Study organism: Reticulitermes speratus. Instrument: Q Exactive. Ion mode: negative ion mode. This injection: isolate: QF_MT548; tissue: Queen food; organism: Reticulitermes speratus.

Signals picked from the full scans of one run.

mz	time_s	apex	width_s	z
321.8738	1549	2.7e4	17	-
514.7995	1549	2.6e4	13	-
361.8916	1549	2.6e4	9	-
371.0060	1549	2.3e4	10	-
575.7896	1549	2.3e4	13	-
523.8524	1549	2.3e4	9	-
434.8958	1549	2.3e4	13	-
333.9413	1549	2.2e4	9	-
543.7677	1549	2.0e4	15	-
227.8951	1549	1.8e4	9	-
360.8828	1549	1.8e4	9	-
283.2657	1549	1.7e4	10	-
241.9473	1549	1.7e4	9	-
424.8204	1549	1.6e4	9	-
435.8967	1549	1.6e4	19	-
467.8197	1549	1.4e4	11	-
397.3710	1553	8.3e4	8	1
361.8918	1556	2.0e4	7	-
440.7946	1556	1.5e4	7	-
306.8605	1562	9.3e4	9	-
323.9986	1562	9.3e4	9	-
475.8127	1562	9.1e4	9	-
420.8435	1562	8.7e4	14	-
366.8709	1562	8.2e4	9	-
432.8227	1562	8.2e4	14	-
336.8603	1562	7.8e4	9	-
239.9502	1562	7.6e4	9	-
416.8489	1562	7.6e4	9	-
335.8635	1562	7.5e4	9	-
506.7814	1562	7.0e4	9	-
388.8775	1562	6.8e4	9	-
229.9380	1562	6.8e4	9	-
225.8980	1562	6.4e4	9	-
514.7991	1562	6.3e4	9	-
613.7663	1562	6.0e4	10	-
266.9695	1562	5.3e4	9	-
338.8766	1562	5.1e4	13	-
334.8663	1562	4.9e4	9	-
281.9513	1562	4.9e4	9	-
252.9172	1562	4.8e4	9	-
434.8213	1562	4.6e4	12	-
356.8320	1562	3.8e4	9	-
518.2388	1562	3.8e4	14	-
360.8833	1562	3.8e4	9	-
526.8477	1562	3.7e4	13	-
464.8051	1562	3.6e4	9	-
227.8950	1562	3.4e4	9	-
241.9472	1562	3.2e4	10	-
317.9672	1562	3.1e4	20	-
588.7668	1562	3.1e4	11	-
384.0565	1562	3.1e4	9	-
474.8359	1562	3.1e4	14	-
520.2194	1562	3.0e4	13	-
299.9620	1562	3.0e4	9	-
527.7927	1562	2.8e4	9	-
321.8739	1562	2.5e4	13	-
342.0092	1562	2.5e4	12	-
393.8947	1562	2.4e4	11	-
308.8581	1562	2.3e4	15	-
396.8921	1562	2.2e4	12	-
221.9839	1562	1.8e4	9	-
249.1507	1562	1.8e4	10	-
505.3359	1569	8.5e3	26	-
498.7906	1584	5.6e4	11	-
507.8012	1584	3.3e4	8	-
509.8014	1584	3.0e4	10	-
366.9077	1584	3.0e4	7	-
350.8599	1584	2.1e4	7	-
503.7872	1584	2.0e4	11	-
511.8209	1586	1.2e4	122	-
404.8673	1586	8.7e3	50	-
425.3667	1591	3.1e4	10	1
580.3432	1594	2.6e4	10	1
385.3349	1594	8.5e3	10	-
348.8611	1597	5.0e4	7	-
366.9078	1597	3.0e4	7	-
507.8010	1597	2.7e4	7	-
348.8612	1605	6.5e4	8	-
507.8013	1605	5.9e4	8	-
509.8013	1605	4.4e4	9	-
366.9076	1605	3.6e4	8	-
390.8728	1605	3.5e4	8	-
350.8602	1605	2.5e4	8	-
432.8232	1605	2.3e4	8	-
591.7671	1605	8.7e3	26	-
440.7940	1614	1.4e4	9	-
270.9720	1614	1.3e4	10	-
334.9576	1614	9.7e3	45	-
382.8440	1614	9.5e3	93	-
529.2724	1614	9.3e3	41	-
543.7683	1614	8.9e3	9	-
342.8563	1616	9.2e4	9	-
381.8609	1616	7.3e4	8	-
250.9829	1616	6.8e4	8	-
232.9323	1616	6.8e4	8	1
504.7834	1616	6.7e4	8	-
337.8635	1616	6.7e4	8	-
323.9986	1616	6.5e4	8	-
306.8605	1616	6.1e4	8	-
503.7858	1616	5.9e4	11	-
